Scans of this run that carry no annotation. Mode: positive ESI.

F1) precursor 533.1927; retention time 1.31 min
515.197 / 10000; 514.304 / 7544; 523.609 / 3977; 483.470 / 3826; 419.421 / 3538; 489.239 / 3005; 386.301 / 2424; 432.761 / 2046; 404.323 / 2032; 474.989 / 2018; 440.262 / 2001; 435.270 / 1981; 401.162 / 1788; 487.334 / 1716

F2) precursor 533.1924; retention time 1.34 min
514.297 / 10000; 515.288 / 9873; 432.724 / 5825; 489.457 / 4512; 419.309 / 4263; 523.366 / 4219; 524.892 / 4119; 501.361 / 3992; 469.082 / 3914; 524.110 / 3882; 386.133 / 3765; 484.196 / 3743; 401.222 / 3706; 404.421 / 3389

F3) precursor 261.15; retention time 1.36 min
132.077 / 10000; 244.184 / 2903; 243.117 / 2029; 85.920 / 1892; 147.986 / 900; 129.051 / 668; 226.131 / 353; 251.791 / 315

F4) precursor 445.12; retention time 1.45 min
427.163 / 10000; 435.832 / 9839; 400.181 / 8394; 426.289 / 7549; 412.687 / 5718; 409.216 / 4521; 428.100 / 3257; 422.202 / 3228; 348.354 / 3152; 380.827 / 2793; 400.836 / 2756; 363.390 / 2408; 387.238 / 2379; 283.076 / 2291

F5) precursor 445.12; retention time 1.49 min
412.903 / 10000; 400.201 / 9771; 427.039 / 6099; 426.273 / 4790; 386.271 / 4265; 370.369 / 4084; 401.261 / 3650; 409.365 / 3164; 368.356 / 2295; 429.201 / 2050; 314.244 / 1803; 315.137 / 1664; 399.131 / 1658; 227.123 / 1433

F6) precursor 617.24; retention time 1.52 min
599.276 / 10000; 598.204 / 3306; 567.615 / 2242; 600.263 / 1936; 559.032 / 1917; 469.256 / 1847; 573.220 / 1617; 484.238 / 1539; 580.509 / 1035; 382.257 / 1007; 581.282 / 966; 568.460 / 939; 325.349 / 933; 607.611 / 903

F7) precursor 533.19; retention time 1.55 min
515.354 / 10000; 514.375 / 5430; 419.259 / 4275; 524.481 / 4204; 523.637 / 3960; 504.332 / 2773; 286.166 / 2288; 469.083 / 2184; 387.271 / 2089; 418.092 / 1787; 342.156 / 1782; 518.158 / 1738; 375.351 / 1737; 401.277 / 1578

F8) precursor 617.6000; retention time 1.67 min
599.145 / 10000; 558.892 / 7407; 567.997 / 7095; 600.316 / 7046; 608.181 / 3804; 425.244 / 2944; 568.823 / 2615; 533.418 / 2227; 485.507 / 2151; 581.132 / 1971; 573.206 / 1931; 470.331 / 1725; 499.135 / 1691; 559.998 / 1659

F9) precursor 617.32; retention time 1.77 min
599.257 / 10000; 567.548 / 4978; 598.317 / 3630; 607.642 / 2449; 559.455 / 2273; 484.223 / 2200; 600.308 / 2169; 558.554 / 1711; 502.400 / 1603; 519.137 / 1595; 425.175 / 1530; 369.114 / 1349; 581.364 / 1342; 608.377 / 1282

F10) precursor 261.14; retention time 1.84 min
132.092 / 10000; 244.095 / 2925; 85.987 / 2067; 243.057 / 1958; 129.020 / 805; 147.934 / 735; 215.134 / 437; 198.063 / 407; 226.056 / 405

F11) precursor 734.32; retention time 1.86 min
588.142 / 10000; 570.316 / 5864; 716.308 / 4111; 457.150 / 2346; 685.533 / 1711; 717.311 / 1333; 358.209 / 1232; 552.157 / 1221; 504.265 / 1198; 715.189 / 1134; 699.067 / 1089; 560.276 / 978; 475.198 / 955; 633.397 / 883

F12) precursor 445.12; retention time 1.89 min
435.799 / 10000; 412.697 / 7783; 400.319 / 7139; 427.209 / 5059; 426.293 / 4756; 409.309 / 4087; 387.159 / 2954; 396.306 / 2544; 386.284 / 2455; 422.686 / 2113; 234.895 / 1917; 394.814 / 1848; 370.111 / 1544; 436.927 / 1537

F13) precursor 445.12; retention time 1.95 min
400.342 / 10000; 412.747 / 7954; 427.389 / 7349; 435.914 / 4617; 426.399 / 4065; 435.169 / 3350; 413.500 / 3208; 422.092 / 2573; 422.832 / 2115; 399.229 / 1733; 409.409 / 1696; 360.929 / 1523; 403.922 / 1523; 227.071 / 1467

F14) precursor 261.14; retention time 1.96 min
132.066 / 10000; 244.093 / 2632; 85.927 / 2102; 243.131 / 2083; 148.059 / 909; 128.966 / 775; 198.192 / 462; 226.125 / 409; 215.029 / 319

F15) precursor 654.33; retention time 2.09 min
636.313 / 10000; 637.296 / 9912; 604.445 / 5977; 635.303 / 5562; 555.525 / 3386; 605.408 / 2881; 644.537 / 2847; 639.676 / 2729; 609.355 / 2512; 556.356 / 2369; 638.264 / 2318; 539.268 / 2092; 525.105 / 2063; 411.341 / 1953

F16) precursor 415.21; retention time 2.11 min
327.027 / 10000; 344.847 / 2688; 369.122 / 2375; 397.214 / 1771; 406.310 / 989; 286.057 / 945; 302.286 / 881; 371.235 / 662; 398.077 / 648; 268.229 / 553; 295.217 / 523; 393.327 / 522; 341.010 / 467; 301.241 / 444

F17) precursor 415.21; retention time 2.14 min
327.043 / 10000; 344.844 / 4446; 397.203 / 2864; 369.068 / 2510; 406.746 / 1495; 119.024 / 1460; 371.164 / 1422; 373.200 / 1223; 340.953 / 1013; 393.190 / 876; 334.348 / 854; 268.124 / 764; 175.162 / 679; 132.955 / 651

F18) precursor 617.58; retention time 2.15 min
599.264 / 10000; 600.259 / 8052; 568.490 / 5952; 601.325 / 3894; 560.093 / 3621; 608.292 / 2854; 425.024 / 2529; 519.190 / 2520; 567.670 / 2460; 573.320 / 2129; 595.443 / 2061; 484.287 / 1693; 503.391 / 1692; 552.808 / 1677

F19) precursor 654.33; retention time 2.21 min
636.318 / 10000; 637.292 / 8247; 604.397 / 6304; 635.285 / 6177; 605.535 / 5190; 556.057 / 4004; 639.591 / 3413; 539.282 / 3218; 625.349 / 3179; 525.320 / 2959; 644.472 / 2749; 526.249 / 2412; 507.237 / 2241; 427.391 / 2136

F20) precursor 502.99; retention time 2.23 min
484.314 / 10000; 453.409 / 8091; 369.292 / 6431; 485.225 / 6162; 351.094 / 5791; 240.116 / 4001; 244.998 / 2659; 281.135 / 2527; 387.172 / 2507; 486.380 / 2175; 493.450 / 2098; 222.076 / 1827; 355.275 / 1676; 415.161 / 1537

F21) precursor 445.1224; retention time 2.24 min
412.708 / 10000; 400.174 / 4895; 427.256 / 3611; 409.245 / 2305; 413.406 / 2107; 235.085 / 1954; 401.213 / 1849; 386.338 / 1444; 428.392 / 1348; 426.150 / 1311; 299.012 / 1155; 327.677 / 1130; 371.161 / 969; 396.030 / 868

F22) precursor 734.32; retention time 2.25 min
588.172 / 10000; 570.223 / 6924; 716.313 / 3108; 457.198 / 1635; 552.185 / 1608; 684.714 / 1376; 715.386 / 1353; 504.278 / 1102; 560.058 / 1047; 717.303 / 1027; 724.960 / 962; 475.210 / 948; 699.425 / 909; 260.114 / 760

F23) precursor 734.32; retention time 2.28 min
588.245 / 10000; 570.211 / 6689; 716.353 / 2407; 552.242 / 1677; 504.235 / 1241; 358.202 / 1146; 475.271 / 1077; 457.254 / 1007; 346.128 / 1002; 560.295 / 1002; 725.089 / 921; 685.061 / 808; 698.273 / 778; 715.575 / 773

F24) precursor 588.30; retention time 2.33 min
263.158 / 10000; 326.047 / 6030; 578.974 / 4160; 570.307 / 3542; 393.671 / 3455; 533.124 / 2141; 392.065 / 1793; 571.420 / 1735; 569.333 / 1719; 539.637 / 1448; 572.475 / 1421; 551.385 / 1316; 264.071 / 1265; 538.626 / 1251

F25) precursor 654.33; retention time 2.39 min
637.311 / 10000; 639.594 / 9922; 636.369 / 7393; 604.904 / 4998; 635.252 / 4980; 644.527 / 4360; 556.362 / 3867; 610.279 / 3066; 597.324 / 3047; 625.421 / 2952; 526.347 / 2822; 539.416 / 2732; 604.162 / 2717; 596.515 / 2629

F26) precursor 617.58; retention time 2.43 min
600.314 / 10000; 567.974 / 8413; 599.268 / 7007; 608.751 / 3250; 519.309 / 2795; 569.060 / 2764; 425.333 / 2605; 546.937 / 2100; 559.839 / 1897; 487.313 / 1769; 574.121 / 1705; 499.022 / 1663; 501.452 / 1656; 484.198 / 1438

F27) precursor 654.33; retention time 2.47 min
636.358 / 10000; 637.263 / 8340; 635.428 / 6694; 604.416 / 4446; 609.368 / 4167; 556.340 / 3301; 539.412 / 2842; 605.533 / 2227; 610.354 / 2131; 555.242 / 2117; 639.734 / 2059; 621.633 / 1953; 618.318 / 1947; 625.255 / 1937

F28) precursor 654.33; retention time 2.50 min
636.361 / 10000; 637.302 / 8945; 635.343 / 4612; 604.611 / 4102; 605.385 / 3562; 556.327 / 3140; 411.312 / 2271; 539.186 / 2262; 639.744 / 1956; 610.304 / 1823; 507.196 / 1787; 644.390 / 1758; 625.407 / 1724; 526.301 / 1675

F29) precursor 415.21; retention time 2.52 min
327.074 / 10000; 397.339 / 2566; 344.764 / 1953; 302.180 / 1058; 405.805 / 914; 286.195 / 909; 369.190 / 867; 357.178 / 747; 379.311 / 566; 398.214 / 555; 311.030 / 551; 119.095 / 529; 371.343 / 507; 382.832 / 460

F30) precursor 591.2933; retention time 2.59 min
573.250 / 10000; 475.220 / 8389; 332.178 / 8228; 582.213 / 4548; 258.199 / 4224; 572.332 / 3762; 474.288 / 3474; 386.216 / 3445; 477.351 / 2861; 574.234 / 2700; 350.334 / 2410; 275.165 / 2395; 251.128 / 2341; 444.210 / 2311

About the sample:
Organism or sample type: Glutamicibacter arilaitensis and Penicillium sp.
Acquired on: LTQ FT
Preparation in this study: Cultures on cheese curd medium extracted with butanol:acid or methanol; LC-MS/MS on an LTQ FT instrument.
Run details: strain: G. arilaitensis JB182 with Penicillium sp. 12; method: LTQ FT, LC-MS/MS; medium: cheese curd medium; extract: methanol
Data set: Interkingdom Microbial Interactions from Bayley Hazen Blue Cheese
Repository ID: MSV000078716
